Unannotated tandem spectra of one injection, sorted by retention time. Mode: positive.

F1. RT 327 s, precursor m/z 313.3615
296.335 (100.0)
220.952 (50.8)
292.901 (44.1)
229.941 (31.3)
245.876 (31.3)
243.908 (30.9)
149.061 (26.3)
158.928 (26.3)
260.920 (26.3)
299.917 (26.3)
222.897 (25.4)
260.946 (25.0)
288.923 (24.6)
251.927 (24.2)
290.902 (23.7)
297.341 (23.7)
242.919 (23.3)
156.069 (22.9)

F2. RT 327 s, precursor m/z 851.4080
437.205 (100.0)
807.970 (71.2)
438.202 (58.3)
601.889 (52.5)
355.180 (50.3)
680.322 (47.5)
130.086 (46.0)
808.040 (45.3)
292.085 (41.7)
405.264 (41.7)
230.161 (41.0)
460.186 (41.0)
229.133 (40.3)
325.187 (40.3)
185.131 (39.6)
120.079 (38.8)
207.970 (37.4)
224.126 (37.4)

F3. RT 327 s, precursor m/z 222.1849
176.981 (100.0)
140.959 (95.5)
158.968 (92.9)
134.941 (52.9)
181.979 (47.8)
156.971 (44.5)
208.924 (44.5)
185.955 (42.6)
122.950 (41.9)
133.978 (41.9)
173.969 (40.6)
116.933 (39.4)
133.067 (38.7)
105.006 (37.4)
153.021 (36.1)
155.918 (36.1)
210.910 (34.2)
170.961 (32.3)

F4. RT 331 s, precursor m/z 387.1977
175.016 (100.0)
331.134 (16.3)
231.084 (15.9)
275.071 (13.0)
101.060 (9.6)
227.045 (9.5)
283.881 (5.5)
217.082 (5.3)
295.893 (5.2)
336.882 (5.2)
296.910 (5.1)
280.865 (5.0)
377.205 (5.0)
177.024 (5.0)
304.892 (4.8)
330.375 (4.8)
276.076 (4.7)
342.884 (4.7)

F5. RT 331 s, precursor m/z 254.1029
136.931 (100.0)
147.119 (52.7)
158.930 (30.7)
154.942 (29.4)
212.962 (27.3)
230.982 (26.5)
236.988 (26.2)
248.985 (24.9)
217.933 (23.9)
207.950 (23.4)
230.933 (21.5)
105.039 (20.2)
98.975 (19.2)
118.922 (18.9)
234.948 (18.1)
143.955 (17.6)
194.915 (17.3)
213.081 (17.1)

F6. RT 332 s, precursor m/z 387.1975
175.017 (100.0)
231.081 (31.2)
101.059 (24.2)
331.134 (22.5)
275.070 (19.9)
147.116 (11.7)
332.135 (10.4)
269.927 (9.5)
230.932 (9.2)
131.071 (8.9)
290.902 (8.6)
367.883 (8.6)
329.901 (8.5)
255.219 (8.3)
325.888 (8.3)
299.901 (8.2)
132.053 (7.8)
149.025 (7.7)

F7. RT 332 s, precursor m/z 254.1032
248.977 (100.0)
236.984 (98.0)
128.988 (94.0)
156.049 (84.0)
107.089 (76.0)
234.965 (69.0)
119.998 (68.0)
221.930 (67.0)
234.943 (66.0)
230.981 (65.0)
132.096 (63.0)
97.986 (62.0)
197.945 (62.0)
110.978 (61.0)
156.916 (60.0)
195.917 (60.0)
120.942 (59.0)
136.930 (59.0)

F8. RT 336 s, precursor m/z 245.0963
135.081 (100.0)
107.088 (56.0)
110.975 (37.4)
98.976 (36.9)
140.986 (35.5)
169.051 (25.8)
227.069 (17.3)
128.986 (16.8)
155.004 (16.4)
233.059 (16.2)
159.001 (15.6)
191.039 (14.9)
209.054 (14.9)
105.035 (12.6)
178.912 (12.6)
157.053 (11.5)
167.036 (11.3)
181.074 (11.3)

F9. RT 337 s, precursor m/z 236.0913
135.082 (100.0)
169.048 (100.0)
200.928 (74.2)
98.975 (73.5)
107.086 (71.6)
172.066 (53.6)
191.949 (48.4)
220.905 (48.4)
213.936 (47.8)
182.930 (45.2)
216.934 (44.5)
95.057 (43.2)
168.927 (43.2)
189.938 (42.6)
167.000 (41.3)
160.053 (38.1)
119.087 (37.4)
123.039 (37.4)

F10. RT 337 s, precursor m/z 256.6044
135.082 (100.0)
107.087 (66.4)
110.976 (33.0)
136.086 (27.5)
98.975 (26.1)
158.997 (25.0)
233.051 (24.1)
124.994 (23.6)
119.085 (21.4)
136.997 (20.2)
140.986 (19.3)
142.053 (18.0)
203.032 (17.7)
163.055 (17.3)
178.057 (17.3)
164.043 (16.4)
250.945 (16.4)
146.052 (15.9)

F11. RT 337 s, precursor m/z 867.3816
453.173 (100.0)
454.176 (25.0)
455.171 (12.9)
415.212 (4.0)

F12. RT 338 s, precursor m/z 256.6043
234.941 (100.0)
107.087 (85.1)
135.085 (69.3)
252.954 (64.6)
128.988 (61.4)
215.043 (61.4)
216.931 (61.4)
98.979 (58.3)
156.040 (58.3)
180.059 (57.5)
167.013 (56.7)
169.051 (55.9)
190.974 (55.1)
218.953 (55.1)
202.929 (54.3)
136.046 (52.7)
191.949 (50.4)
232.927 (50.4)

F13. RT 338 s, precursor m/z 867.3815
453.174 (100.0)
454.174 (33.0)
455.180 (25.9)
200.104 (13.6)
213.171 (13.6)
267.112 (11.5)
456.172 (11.5)
426.743 (11.3)
705.223 (11.3)
160.116 (10.7)
682.842 (10.5)
734.726 (10.3)
187.110 (10.0)
697.733 (9.8)
717.405 (9.8)
768.663 (9.6)
437.229 (9.4)
300.184 (9.2)

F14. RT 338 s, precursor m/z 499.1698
437.199 (100.0)
124.993 (35.9)
259.068 (35.9)
185.012 (34.2)
453.155 (29.2)
438.196 (27.5)
235.075 (23.6)
147.003 (22.5)
479.834 (22.5)
233.050 (22.2)
356.843 (22.2)
472.180 (22.2)
269.940 (21.8)
471.167 (21.8)
143.001 (21.5)
231.015 (20.8)
292.108 (20.8)
394.815 (20.8)

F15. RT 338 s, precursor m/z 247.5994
135.082 (100.0)
107.086 (38.9)
183.991 (35.6)
185.016 (35.2)
201.955 (34.7)
110.975 (33.9)
180.954 (33.9)
155.918 (32.2)
142.048 (31.4)
155.057 (31.0)
222.942 (31.0)
146.109 (30.1)
158.997 (30.1)
200.947 (30.1)
178.049 (29.7)
230.919 (29.7)
203.920 (29.3)
148.045 (28.4)

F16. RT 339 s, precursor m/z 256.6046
135.082 (100.0)
234.939 (89.7)
110.975 (47.1)
140.988 (45.5)
236.946 (39.4)
107.087 (38.1)
131.089 (30.7)
132.030 (29.9)
193.925 (29.1)
127.979 (27.9)
124.034 (27.5)
196.922 (26.6)
178.058 (26.2)
238.118 (25.4)
169.058 (25.0)
206.023 (25.0)
231.095 (24.6)
156.926 (24.2)

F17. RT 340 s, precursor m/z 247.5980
135.082 (100.0)
107.085 (68.8)
110.976 (46.6)
140.990 (36.4)
98.975 (30.1)
136.085 (23.5)
105.075 (21.5)
178.064 (18.6)
134.034 (17.2)
191.940 (17.2)
147.037 (16.7)
172.063 (16.5)
138.035 (16.3)
171.005 (16.3)
160.051 (16.1)
201.952 (16.1)
173.930 (15.8)
176.086 (15.2)

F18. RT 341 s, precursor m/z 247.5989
135.082 (100.0)
107.086 (83.0)
98.976 (42.3)
140.988 (29.9)
222.942 (29.2)
119.089 (25.0)
191.944 (23.7)
200.948 (20.9)
128.988 (20.2)
125.058 (18.6)
178.059 (17.5)
146.052 (17.2)
133.038 (16.6)
169.053 (16.6)
136.991 (16.1)
161.064 (16.1)
144.048 (15.9)
156.042 (15.9)

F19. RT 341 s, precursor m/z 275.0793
212.921 (100.0)
107.086 (83.3)
169.054 (69.6)
252.970 (60.1)
203.024 (54.2)
188.970 (51.2)
135.080 (45.8)
123.040 (44.7)
134.943 (44.7)
143.006 (43.5)
213.931 (43.5)
198.926 (42.3)
105.055 (41.7)
234.953 (41.7)
99.987 (40.5)
266.966 (39.9)
98.981 (38.7)
178.060 (38.7)

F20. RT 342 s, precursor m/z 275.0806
230.930 (100.0)
134.944 (70.6)
135.084 (69.9)
212.950 (69.9)
152.947 (67.8)
232.930 (67.8)
214.922 (57.5)
107.087 (50.7)
221.930 (50.7)
241.001 (50.7)
170.940 (50.0)
121.990 (49.3)
231.949 (48.6)
186.921 (47.9)
113.963 (45.2)
161.013 (44.5)
170.062 (44.5)
178.059 (44.5)

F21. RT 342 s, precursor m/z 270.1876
159.071 (100.0)
199.109 (77.9)
96.027 (72.5)
114.920 (61.8)
270.186 (61.1)
123.037 (53.4)
156.089 (52.7)
136.932 (51.9)
172.080 (51.1)
147.051 (49.6)
187.146 (48.1)
110.976 (47.3)
206.938 (47.3)
201.909 (46.6)
221.936 (45.8)
95.912 (43.5)
119.084 (43.5)
143.002 (43.5)

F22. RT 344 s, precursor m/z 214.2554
170.963 (100.0)
134.942 (95.2)
134.980 (82.4)
133.040 (61.6)
133.979 (61.6)
182.939 (59.2)
200.950 (56.8)
176.935 (52.8)
115.971 (52.0)
125.990 (48.8)
159.957 (48.0)
142.986 (46.4)
88.951 (45.6)
171.013 (45.6)
195.912 (45.6)
198.904 (45.6)
106.952 (44.8)
138.951 (44.8)

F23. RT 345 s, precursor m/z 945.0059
850.722 (100.0)
945.006 (97.2)
683.700 (93.0)
808.773 (80.6)
846.426 (73.6)
752.805 (62.5)
755.269 (61.1)
856.135 (58.3)
787.152 (54.2)
808.581 (52.8)
186.091 (51.4)
281.138 (51.4)
316.191 (50.0)
474.240 (50.0)
742.135 (48.6)
877.875 (47.2)
202.119 (41.6)
828.715 (40.3)

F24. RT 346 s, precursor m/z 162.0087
101.953 (100.0)
122.948 (97.3)
134.098 (87.4)
115.967 (69.4)
106.967 (63.1)
145.948 (55.9)
146.083 (54.9)
116.936 (54.1)
133.981 (54.1)
148.950 (53.2)
120.085 (52.2)
140.032 (50.4)
108.960 (47.8)
131.060 (47.8)
92.050 (43.2)
88.949 (41.4)
97.998 (36.0)
135.106 (27.0)

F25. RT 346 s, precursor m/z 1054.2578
358.174 (100.0)
359.177 (46.5)
269.116 (27.9)
909.940 (27.0)
943.998 (26.5)
763.386 (26.0)
471.263 (23.3)
261.126 (22.3)
439.212 (21.9)
697.428 (20.5)
136.074 (19.1)
360.180 (18.1)
437.206 (18.1)
340.155 (16.7)
758.166 (16.3)
947.744 (16.3)
954.803 (16.3)
584.363 (15.8)

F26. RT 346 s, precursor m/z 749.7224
437.205 (100.0)
277.157 (91.5)
136.076 (61.9)
438.208 (34.7)
571.270 (34.3)
515.321 (29.7)
348.184 (28.4)
278.190 (28.0)
453.163 (25.4)
129.059 (25.0)
391.205 (25.0)
278.160 (24.6)
648.453 (23.3)
249.162 (22.5)
250.162 (22.5)
337.112 (22.0)
674.515 (22.0)
414.025 (21.6)

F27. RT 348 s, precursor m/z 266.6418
135.081 (100.0)
169.053 (62.5)
128.986 (25.2)
156.046 (24.8)
178.057 (23.8)
140.986 (23.0)
185.016 (22.0)
107.086 (19.4)
98.975 (18.9)
124.994 (16.1)
184.072 (16.0)
159.001 (15.2)
147.040 (14.3)
161.062 (13.7)
136.991 (12.1)
191.033 (11.8)
240.106 (11.2)
105.070 (11.0)

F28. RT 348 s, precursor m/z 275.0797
135.082 (100.0)
169.056 (95.7)
111.016 (51.8)
214.918 (47.9)
234.946 (36.5)
156.047 (35.7)
136.083 (32.5)
96.029 (29.8)
146.059 (29.8)
221.035 (29.8)
107.087 (29.0)
178.062 (29.0)
153.043 (28.2)
123.039 (27.4)
132.027 (27.4)
270.931 (27.4)
137.043 (27.1)
185.010 (27.1)

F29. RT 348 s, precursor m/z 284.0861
269.922 (100.0)
280.946 (63.6)
221.930 (61.2)
231.934 (57.4)
184.090 (55.0)
251.920 (55.0)
244.916 (52.7)
252.935 (52.7)
220.920 (51.2)
185.022 (50.4)
153.068 (49.6)
234.944 (48.8)
110.976 (48.1)
148.028 (48.1)
167.932 (47.3)
222.084 (47.3)
252.915 (47.3)
260.958 (47.3)

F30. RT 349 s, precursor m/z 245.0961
135.081 (100.0)
107.086 (37.6)
133.067 (22.0)
140.984 (20.2)
110.978 (17.4)
105.026 (16.3)
155.003 (15.7)
98.973 (14.8)
169.054 (14.6)
156.046 (14.0)
203.027 (13.7)
136.083 (10.0)
133.040 (9.8)
162.959 (9.8)
123.019 (9.5)
152.994 (9.5)
114.040 (9.4)
194.913 (9.4)

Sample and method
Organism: Homo sapiens
Mass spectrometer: maXis
Preparation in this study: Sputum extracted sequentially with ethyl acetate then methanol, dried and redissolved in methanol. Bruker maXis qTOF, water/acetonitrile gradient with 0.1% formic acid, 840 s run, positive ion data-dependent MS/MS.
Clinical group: cystic fibrosis
Method: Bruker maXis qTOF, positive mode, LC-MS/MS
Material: sputum
Extract: ethyl acetate then methanol
Data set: CF Sputum Samples Exacerbation Longitudinal
